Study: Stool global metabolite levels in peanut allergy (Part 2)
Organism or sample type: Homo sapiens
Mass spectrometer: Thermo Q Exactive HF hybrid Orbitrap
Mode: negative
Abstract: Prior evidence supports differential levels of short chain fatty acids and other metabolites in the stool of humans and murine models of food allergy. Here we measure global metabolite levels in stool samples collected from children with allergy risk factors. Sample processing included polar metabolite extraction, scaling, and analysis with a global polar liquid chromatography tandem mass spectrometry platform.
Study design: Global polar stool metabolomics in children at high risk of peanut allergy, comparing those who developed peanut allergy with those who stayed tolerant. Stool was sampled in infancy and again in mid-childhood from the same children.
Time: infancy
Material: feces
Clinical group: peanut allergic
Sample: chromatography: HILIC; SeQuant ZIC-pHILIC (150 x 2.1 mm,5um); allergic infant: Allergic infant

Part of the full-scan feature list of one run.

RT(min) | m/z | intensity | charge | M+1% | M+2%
14.88 | 241.0021 | 5.2e4 | - | - | -
14.93 | 336.8587 | 6.6e4 | - | - | -
14.93 | 102.0551 | 5.0e4 | - | - | -
14.93 | 318.9974 | 4.4e4 | - | - | -
14.95 | 196.9227 | 3.8e5 | - | - | -
14.95 | 171.1385 | 5.9e4 | - | - | -
14.95 | 195.9263 | 5.3e4 | - | - | -
14.95 | 196.9308 | 5.0e4 | - | - | -
14.95 | 91.0371 | 4.5e4 | - | - | -
14.97 | 129.0183 | 1.1e5 | - | - | -
14.97 | 101.0597 | 8.7e4 | - | - | -
14.97 | 152.9169 | 8.1e4 | - | - | -
14.97 | 288.9870 | 6.8e4 | - | - | -
14.97 | 97.9583 | 6.5e4 | - | - | -
14.97 | 95.9792 | 6.0e4 | - | - | -
14.97 | 504.1474 | 5.7e4 | 1 | 31 | -
14.97 | 232.0461 | 5.1e4 | - | - | -
14.97 | 129.0549 | 5.1e4 | - | - | -
14.97 | 314.8767 | 4.9e4 | - | - | -
15.00 | 423.1256 | 2.0e5 | - | - | -
15.00 | 130.0866 | 1.3e5 | - | - | -
15.00 | 128.0344 | 6.6e4 | - | - | -
15.00 | 114.0552 | 5.1e4 | - | - | -
15.02 | 191.0656 | 1.5e5 | - | - | -
15.02 | 180.9420 | 8.0e4 | - | - | -
15.02 | 97.9586 | 5.6e4 | - | - | -
15.02 | 103.9980 | 5.3e4 | - | - | -
15.02 | 136.9393 | 4.8e4 | - | - | -
15.04 | 187.1084 | 1.7e5 | 1 | 10 | -
15.04 | 166.0535 | 9.4e4 | - | - | -
15.04 | 91.0389 | 7.4e4 | - | - | -
15.04 | 238.8910 | 5.7e4 | - | - | -
15.04 | 89.0085 | 4.8e4 | - | - | -
15.06 | 105.9349 | 4.9e4 | - | - | -
15.06 | 136.9518 | 4.5e4 | - | - | -
15.08 | 129.0185 | 2.8e5 | 1 | 6 | -
15.08 | 294.9932 | 8.1e4 | - | - | -
15.08 | 85.0284 | 7.7e4 | - | - | -
15.10 | 158.9339 | 1.1e5 | - | - | -
15.10 | 219.0505 | 8.3e4 | - | - | -
15.10 | 510.1577 | 5.3e4 | - | - | -
15.10 | 145.0498 | 4.8e4 | - | - | -
15.12 | 212.9886 | 9.9e4 | - | - | -
15.12 | 190.9702 | 8.5e4 | - | - | -
15.12 | 187.0242 | 6.3e4 | - | - | -
15.14 | 230.9994 | 1.2e5 | - | - | -
15.14 | 206.0382 | 9.9e4 | - | - | -
15.14 | 92.0205 | 5.6e4 | - | - | -
15.16 | 80.0107 | 7.6e4 | - | - | -
15.16 | 89.0386 | 5.7e4 | - | - | -
15.18 | 174.9812 | 2.9e5 | - | - | -
15.18 | 88.0393 | 1.7e5 | - | - | -
15.18 | 122.9666 | 5.5e4 | - | - | -
15.18 | 114.0551 | 5.1e4 | - | - | -
15.18 | 113.0234 | 5.1e4 | - | - | -
15.18 | 213.0009 | 4.7e4 | - | - | -
15.18 | 76.9690 | 4.7e4 | - | - | -
15.18 | 140.9648 | 4.7e4 | - | - | -
15.21 | 115.0755 | 1.2e5 | - | - | -
15.21 | 101.0598 | 1.1e5 | - | - | -
15.21 | 128.0345 | 7.1e4 | - | - | -
15.21 | 89.0079 | 5.8e4 | - | - | -
15.23 | 409.1099 | 1.1e5 | 1 | 22 | -
15.23 | 98.0236 | 6.1e4 | - | - | -
15.23 | 115.0391 | 5.3e4 | - | - | -
15.23 | 177.0306 | 5.0e4 | - | - | -
15.23 | 93.0003 | 4.5e4 | - | - | -
15.25 | 158.0169 | 1.6e5 | - | - | -
15.25 | 117.0184 | 8.7e4 | - | - | -
15.25 | 95.9791 | 8.3e4 | - | - | -
15.25 | 129.0550 | 5.7e4 | - | - | -
15.25 | 294.9740 | 4.5e4 | - | - | -
15.27 | 174.4760 | 8.1e4 | - | - | -
15.27 | 175.5750 | 7.9e4 | - | - | -
15.27 | 373.0383 | 6.6e4 | - | - | -
15.27 | 156.9774 | 4.4e4 | - | - | -
15.29 | 101.0234 | 1.2e5 | - | - | -
15.31 | 87.0076 | 3.4e5 | - | - | -
15.31 | 113.0236 | 6.4e4 | - | - | -
15.34 | 218.9883 | 1.0e5 | - | - | -
15.34 | 89.0386 | 6.1e4 | - | - | -
15.34 | 157.0488 | 5.0e4 | - | - | -
15.34 | 93.0177 | 4.7e4 | - | - | -
15.34 | 105.9351 | 4.5e4 | - | - | -
15.34 | 140.9647 | 4.4e4 | - | - | -
15.36 | 260.0410 | 3.1e5 | 1 | 12 | -
15.36 | 123.9013 | 6.4e4 | - | - | -
15.36 | 157.0496 | 5.5e4 | - | - | -
15.36 | 89.0085 | 5.2e4 | - | - | -
15.38 | 87.0441 | 1.6e5 | - | - | -
15.38 | 166.0537 | 1.1e5 | - | - | -
15.38 | 91.0389 | 7.3e4 | - | - | -
15.38 | 171.1385 | 6.9e4 | - | - | -
15.41 | 373.2089 | 1.8e5 | 1 | 18 | -
15.41 | 173.0090 | 5.3e4 | - | - | -
15.41 | 234.1689 | 4.7e4 | - | - | -
15.41 | 115.0391 | 4.5e4 | - | - | -
15.46 | 174.9813 | 1.9e5 | - | - | -
15.46 | 114.0552 | 4.5e4 | - | - | -
15.48 | 89.0385 | 5.2e4 | - | - | -
15.50 | 96.9763 | 4.6e4 | - | - | -
15.52 | 129.0550 | 4.7e4 | - | - | -
15.54 | 122.9667 | 9.5e4 | - | - | -
15.54 | 175.0672 | 6.6e4 | - | - | -
15.56 | 248.0410 | 1.9e5 | 1 | 9 | -
15.56 | 156.9426 | 1.0e5 | - | - | -
15.59 | 121.0287 | 1.4e5 | 1 | 6 | -
15.59 | 140.9649 | 5.4e4 | - | - | -
15.64 | 95.9792 | 7.5e4 | - | - | -
15.64 | 128.0346 | 6.5e4 | - | - | -
15.73 | 165.0400 | 8.0e4 | - | - | -
15.73 | 123.9013 | 4.8e4 | - | - | -
15.75 | 117.0185 | 1.5e5 | 1 | 3 | -
15.81 | 88.0394 | 2.0e5 | - | - | -
15.83 | 101.0234 | 1.2e5 | - | - | -
15.83 | 343.0528 | 4.7e4 | 1 | 11 | -
15.85 | 87.0077 | 7.3e4 | - | - | -
15.85 | 261.1455 | 6.8e4 | 1 | 14 | -
15.89 | 123.9013 | 4.9e4 | - | - | -
15.89 | 98.0237 | 4.7e4 | - | - | -
15.91 | 121.0287 | 1.5e5 | - | - | -
15.91 | 115.0756 | 1.1e5 | 1 | 7 | 7
15.93 | 499.1764 | 4.8e4 | - | - | -
15.95 | 101.0234 | 1.2e5 | - | - | -
16.02 | 998.3553 | 2.3e5 | 1 | 39 | -
16.02 | 89.0387 | 4.8e4 | - | - | -
16.04 | 498.6749 | 1.1e5 | 1 | 19 | -
16.04 | 278.0516 | 4.6e4 | - | - | -
16.09 | 308.1544 | 8.3e4 | - | - | -
16.09 | 89.0083 | 4.8e4 | - | - | -
16.19 | 302.0517 | 5.9e4 | 1 | 14 | -
16.19 | 248.0233 | 4.8e4 | 1 | 11 | -
16.21 | 164.0923 | 6.8e4 | - | - | -
16.21 | 92.0206 | 5.1e4 | - | - | -
16.21 | 93.0179 | 4.4e4 | - | - | -
16.23 | 173.0088 | 6.7e4 | 1 | 8 | -
16.28 | 129.0186 | 6.5e4 | - | - | -
16.30 | 343.0531 | 1.2e5 | 1 | 11 | -
16.36 | 181.0713 | 5.5e4 | - | - | -
16.38 | 89.0385 | 4.7e4 | - | - | -
16.40 | 329.1200 | 6.5e4 | - | - | -
16.43 | 121.0287 | 1.6e5 | 1 | 5 | -
16.43 | 201.1352 | 1.3e5 | - | - | -
16.50 | 96.9686 | 2.5e5 | - | - | -
16.50 | 136.0762 | 1.2e5 | - | - | -
16.50 | 230.1508 | 6.6e4 | 1 | 11 | -
16.52 | 281.1078 | 6.3e4 | - | - | -
16.52 | 89.0388 | 4.6e4 | - | - | -
16.63 | 122.9668 | 1.4e5 | - | - | -
16.63 | 91.0389 | 9.3e4 | - | - | -
16.69 | 89.0081 | 4.8e4 | - | - | -
16.88 | 162.9596 | 1.2e5 | - | - | -
16.99 | 74.9927 | 1.9e5 | - | - | -
17.01 | 89.0084 | 4.8e4 | - | - | -
17.09 | 89.0387 | 4.9e4 | - | - | -
17.13 | 128.0345 | 5.4e4 | - | - | -
17.20 | 129.0550 | 4.8e4 | - | - | -
17.24 | 89.0382 | 4.7e4 | - | - | -
17.26 | 95.9791 | 7.6e4 | - | - | -
17.29 | 249.1454 | 1.3e5 | 1 | 8 | -
17.29 | 93.0003 | 5.7e4 | - | - | -
17.33 | 121.0287 | 1.6e5 | - | - | -
17.35 | 364.0259 | 5.8e4 | 1 | 13 | -
17.35 | 235.9534 | 5.6e4 | - | - | -
17.35 | 160.0286 | 5.4e4 | - | - | -
17.37 | 302.0518 | 2.0e5 | 1 | 9 | -
17.37 | 342.0443 | 1.6e5 | 1 | 10 | -
17.37 | 128.0346 | 5.3e4 | - | - | -
17.37 | 89.0081 | 5.1e4 | - | - | -
17.37 | 161.0926 | 4.4e4 | - | - | -
17.46 | 89.0084 | 5.0e4 | - | - | -
17.48 | 91.0389 | 8.6e4 | - | - | -
17.76 | 89.0388 | 5.1e4 | - | - | -
17.76 | 89.0084 | 4.6e4 | - | - | -
17.82 | 128.0345 | 5.1e4 | - | - | -
17.87 | 89.0079 | 4.7e4 | - | - | -
17.98 | 94.9919 | 5.0e4 | - | - | -
18.04 | 171.1246 | 9.5e4 | 1 | 5 | -
18.04 | 89.0384 | 5.0e4 | - | - | -
18.13 | 91.0389 | 7.5e4 | - | - | -
18.13 | 241.1304 | 6.1e4 | 1 | 11 | -
18.15 | 93.0003 | 5.8e4 | - | - | -
18.18 | 134.9604 | 6.8e4 | - | - | -
18.26 | 130.0866 | 1.0e5 | - | - | -
18.28 | 89.0084 | 5.0e4 | - | - | -
18.35 | 89.0078 | 4.6e4 | - | - | -
18.37 | 94.9919 | 5.3e4 | - | - | -
18.50 | 264.1465 | 1.4e5 | - | - | -
18.52 | 91.0389 | 8.2e4 | - | - | -
18.52 | 128.0346 | 4.7e4 | - | - | -
18.59 | 122.9667 | 1.8e5 | - | - | -
18.61 | 121.0287 | 1.6e5 | 1 | 5 | -
18.61 | 101.0234 | 6.1e4 | - | - | -
18.65 | 89.0079 | 4.7e4 | - | - | -
18.68 | 94.9919 | 6.5e4 | - | - | -
18.79 | 294.9035 | 6.4e4 | - | - | -
18.81 | 228.9316 | 1.3e5 | - | - | -
18.81 | 222.9145 | 9.1e4 | - | - | -
18.81 | 180.9575 | 7.5e4 | 1 | 12 | 13
18.81 | 134.9604 | 6.6e4 | - | - | -
18.81 | 246.9296 | 5.3e4 | - | - | -
18.81 | 129.0550 | 4.6e4 | - | - | -
19.01 | 92.0206 | 7.2e4 | - | - | -
19.03 | 91.0388 | 7.7e4 | - | - | -
19.05 | 74.9927 | 2.1e5 | - | - | -
19.08 | 96.9590 | 4.8e4 | - | - | -
19.17 | 89.0386 | 5.5e4 | - | - | -
19.17 | 105.9350 | 4.5e4 | - | - | -
19.21 | 101.0234 | 7.5e4 | - | - | -
19.23 | 130.0866 | 1.2e5 | 1 | 6 | -
19.23 | 101.0598 | 1.1e5 | - | - | -
19.23 | 129.0549 | 5.6e4 | - | - | -
19.23 | 145.0664 | 5.6e4 | - | - | -
19.23 | 89.0082 | 5.3e4 | - | - | -
19.25 | 172.9574 | 1.6e5 | - | - | -
19.25 | 185.0902 | 1.6e5 | 1 | 6 | -
19.25 | 230.0755 | 6.9e4 | - | - | -
19.25 | 171.1385 | 6.8e4 | 1 | 17 | -
19.25 | 291.0550 | 5.2e4 | 1 | 7 | -
19.25 | 165.0400 | 4.6e4 | - | - | -
19.27 | 229.0803 | 1.8e5 | 1 | 6 | -
19.27 | 87.0077 | 6.8e4 | - | - | -
19.27 | 145.1283 | 5.5e4 | - | - | -
19.27 | 219.0658 | 5.1e4 | - | - | -
19.31 | 121.0287 | 1.8e5 | - | - | -
19.31 | 153.1118 | 1.3e5 | - | - | -
19.31 | 313.1857 | 1.0e5 | 1 | 11 | -
19.31 | 251.0623 | 7.8e4 | - | - | -
19.31 | 74.9897 | 5.9e4 | - | - | -
19.31 | 203.0882 | 5.3e4 | 1 | 18 | 15
19.33 | 134.9604 | 7.5e4 | - | - | -
19.38 | 254.9814 | 8.2e4 | 1 | 8 | -
19.42 | 116.0708 | 1.3e5 | - | - | -
19.42 | 89.0078 | 5.0e4 | - | - | -
19.42 | 357.0267 | 4.9e4 | - | - | -
19.48 | 128.0345 | 5.9e4 | - | - | -
19.50 | 76.9689 | 5.5e4 | - | - | -
19.54 | 105.9350 | 4.4e4 | - | - | -
19.56 | 95.9791 | 7.9e4 | - | - | -
19.56 | 117.0184 | 6.7e4 | - | - | -
19.56 | 93.0003 | 6.3e4 | - | - | -
19.58 | 191.0192 | 1.3e5 | - | - | -
19.58 | 101.0234 | 5.6e4 | - | - | -
19.63 | 89.0389 | 4.5e4 | - | - | -
19.67 | 235.9532 | 4.7e4 | - | - | -
19.71 | 89.0083 | 5.3e4 | - | - | -
19.76 | 115.0756 | 1.1e5 | - | - | -
19.76 | 134.9604 | 7.5e4 | - | - | -
19.94 | 94.9918 | 8.4e4 | - | - | -
19.94 | 136.0761 | 5.7e4 | - | - | -
19.94 | 89.0081 | 5.5e4 | - | - | -
20.00 | 96.9763 | 5.1e4 | - | - | -
20.05 | 91.0388 | 8.1e4 | - | - | -
20.05 | 117.0185 | 5.6e4 | - | - | -
20.05 | 89.0388 | 5.6e4 | - | - | -
20.20 | 74.9927 | 2.1e5 | - | - | -
20.28 | 94.9918 | 9.9e4 | - | - | -
20.35 | 89.0383 | 5.5e4 | - | - | -
20.39 | 101.0234 | 6.3e4 | - | - | -
20.41 | 195.0858 | 4.6e4 | - | - | -
20.46 | 89.0086 | 4.9e4 | - | - | -
20.48 | 117.0184 | 6.1e4 | - | - | -
20.48 | 128.0345 | 4.5e4 | - | - | -
20.54 | 105.9351 | 4.4e4 | - | - | -
20.60 | 89.0086 | 4.4e4 | - | - | -
20.65 | 91.0389 | 9.0e4 | - | - | -
20.65 | 89.0081 | 5.7e4 | - | - | -
20.76 | 116.0708 | 1.2e5 | - | - | -
20.78 | 117.0185 | 4.7e4 | - | - | -
20.78 | 129.0550 | 4.4e4 | - | - | -
20.80 | 94.9918 | 1.1e5 | - | - | -
20.84 | 89.0083 | 5.9e4 | - | - | -
20.89 | 87.0077 | 7.1e4 | - | - | -
20.93 | 76.9689 | 4.4e4 | - | - | -
21.06 | 140.9649 | 1.1e5 | 1 | 8 | 11
21.09 | 89.0386 | 5.7e4 | - | - | -
21.11 | 143.1071 | 1.7e5 | 1 | 6 | -
21.13 | 115.0756 | 1.1e5 | - | - | -
21.20 | 91.0388 | 8.3e4 | - | - | -
21.20 | 89.0080 | 5.5e4 | - | - | -
21.24 | 117.0184 | 5.1e4 | - | - | -
21.31 | 89.0085 | 4.8e4 | - | - | -
21.33 | 89.0388 | 5.6e4 | - | - | -
21.37 | 101.0234 | 6.3e4 | - | - | -
21.37 | 89.0079 | 5.3e4 | - | - | -
21.40 | 94.9919 | 1.6e5 | - | - | -
21.40 | 87.0077 | 6.3e4 | - | - | -
21.40 | 117.0184 | 5.7e4 | - | - | -
21.57 | 121.0287 | 1.5e5 | - | - | -
21.61 | 96.9764 | 4.5e4 | - | - | -
21.66 | 180.9576 | 1.0e5 | - | - | -
21.66 | 89.0388 | 5.8e4 | - | - | -
21.68 | 94.9918 | 1.7e5 | - | - | -
21.83 | 89.0085 | 5.4e4 | - | - | -
21.86 | 117.0186 | 6.4e4 | - | - | -
21.88 | 87.0077 | 6.1e4 | - | - | -
21.92 | 122.9667 | 1.6e5 | - | - | -
21.92 | 91.0388 | 8.6e4 | - | - | -
21.97 | 130.0866 | 1.0e5 | - | - | -
21.99 | 95.9791 | 7.5e4 | - | - | -
21.99 | 89.0384 | 6.0e4 | - | - | -
22.01 | 247.9117 | 4.9e4 | - | - | -
22.04 | 246.9296 | 7.0e4 | - | - | -
22.06 | 116.9277 | 4.5e4 | - | - | -
22.14 | 87.0077 | 7.2e4 | - | - | -
22.14 | 89.0389 | 5.5e4 | - | - | -
22.14 | 101.0234 | 5.2e4 | - | - | -
22.17 | 116.0708 | 1.2e5 | - | - | -
22.17 | 161.0450 | 6.4e4 | - | - | -
22.19 | 89.0081 | 5.9e4 | - | - | -
22.23 | 128.0345 | 4.7e4 | - | - | -
22.32 | 89.0387 | 5.7e4 | - | - | -
22.36 | 122.9667 | 1.4e5 | - | - | -
22.39 | 117.0184 | 5.2e4 | - | - | -
22.39 | 129.0550 | 5.1e4 | - | - | -
22.41 | 89.0383 | 5.4e4 | - | - | -
22.48 | 122.9667 | 1.7e5 | - | - | -
22.48 | 134.9604 | 8.3e4 | - | - | -
22.48 | 89.0083 | 6.0e4 | - | - | -
22.50 | 74.9927 | 2.4e5 | - | - | -
22.61 | 143.0707 | 1.4e5 | 1 | 7 | -
22.61 | 89.0387 | 5.8e4 | - | - | -
22.65 | 122.9668 | 1.6e5 | - | - | -
22.70 | 117.0184 | 5.5e4 | - | - | -
22.74 | 140.9649 | 1.2e5 | - | - | -
22.74 | 91.0389 | 9.0e4 | - | - | -
22.76 | 129.0550 | 4.6e4 | - | - | -
22.80 | 89.0085 | 5.4e4 | - | - | -
22.85 | 262.9073 | 5.0e4 | - | - | -
22.89 | 122.9667 | 1.5e5 | - | - | -
22.91 | 89.0383 | 5.2e4 | - | - | -
22.96 | 91.0388 | 8.5e4 | - | - | -
22.98 | 89.0385 | 6.0e4 | - | - | -
23.09 | 122.9667 | 1.4e5 | - | - | -
23.11 | 88.0394 | 9.9e4 | - | - | -
23.11 | 105.9350 | 4.7e4 | - | - | -
23.13 | 89.0080 | 6.2e4 | - | - | -
23.18 | 91.0388 | 8.0e4 | - | - | -
23.18 | 117.0185 | 5.8e4 | - | - | -
23.18 | 101.0234 | 5.5e4 | - | - | -
23.25 | 89.0086 | 4.5e4 | - | - | -
23.34 | 122.9667 | 1.6e5 | - | - | -
23.40 | 101.0234 | 5.1e4 | - | - | -
23.42 | 89.0083 | 6.0e4 | - | - | -
23.49 | 89.0078 | 4.6e4 | - | - | -
23.51 | 89.0384 | 6.0e4 | - | - | -
23.58 | 89.0085 | 4.7e4 | - | - | -
23.62 | 129.0549 | 4.5e4 | - | - | -
23.69 | 101.0234 | 5.0e4 | - | - | -
23.71 | 222.9145 | 1.3e5 | - | - | -
23.71 | 89.0387 | 6.0e4 | - | - | -
23.78 | 89.0080 | 6.1e4 | - | - | -
23.78 | 89.0382 | 4.9e4 | - | - | -
23.80 | 130.0866 | 9.6e4 | 1 | 7 | -
23.80 | 101.0234 | 5.2e4 | - | - | -
23.91 | 89.0084 | 5.2e4 | - | - | -
23.93 | 92.0205 | 7.1e4 | - | - | -
23.93 | 89.0082 | 5.8e4 | - | - | -
24.00 | 89.0386 | 6.1e4 | - | - | -
24.00 | 129.0549 | 4.7e4 | - | - | -
24.04 | 90.0267 | 1.1e5 | - | - | -
24.09 | 74.9927 | 2.5e5 | - | - | -
24.09 | 122.9667 | 1.5e5 | - | - | -
24.09 | 89.0080 | 6.0e4 | - | - | -
24.15 | 134.9604 | 8.7e4 | - | - | -
24.15 | 89.0383 | 6.0e4 | - | - | -
24.20 | 91.0388 | 7.9e4 | - | - | -
24.29 | 117.0184 | 5.6e4 | - | - | -
24.37 | 140.9649 | 1.1e5 | 1 | 10 | 12
24.37 | 89.0085 | 5.4e4 | - | - | -
24.48 | 89.0381 | 4.8e4 | - | - | -
24.57 | 105.9350 | 4.4e4 | - | - | -
24.60 | 91.0388 | 7.3e4 | - | - | -
24.60 | 89.0392 | 5.5e4 | - | - | -
24.71 | 87.0441 | 1.1e5 | - | - | -
24.71 | 91.0387 | 8.0e4 | - | - | -
24.71 | 171.1384 | 5.1e4 | - | - | -
24.75 | 87.0077 | 6.7e4 | - | - | -
24.81 | 74.9927 | 2.3e5 | 1 | 8 | -
24.81 | 288.8864 | 5.5e4 | - | - | -
24.81 | 76.9689 | 4.4e4 | - | - | -
24.95 | 89.0386 | 6.6e4 | - | - | -
24.99 | 117.0185 | 5.4e4 | - | - | -
24.99 | 89.0383 | 5.3e4 | - | - | -
25.01 | 80.0106 | 7.0e4 | - | - | -
25.01 | 89.0392 | 4.9e4 | - | - | -
25.10 | 143.1071 | 1.6e5 | - | - | -
25.12 | 328.8790 | 5.5e4 | - | - | -
25.17 | 89.0082 | 6.8e4 | - | - | -
25.17 | 394.8506 | 5.6e4 | - | - | -
25.23 | 121.0286 | 1.7e5 | - | - | -
25.23 | 89.0085 | 5.5e4 | - | - | -
25.28 | 93.0178 | 5.0e4 | - | - | -
25.30 | 117.0185 | 5.3e4 | - | - | -
25.34 | 250.9201 | 4.4e4 | - | - | -
25.43 | 89.0383 | 7.1e4 | - | - | -
25.43 | 101.0027 | 4.6e4 | - | - | -
25.45 | 93.0003 | 8.4e4 | - | - | -
25.47 | 80.0106 | 1.5e5 | - | - | -
25.49 | 89.0388 | 6.5e4 | - | - | -
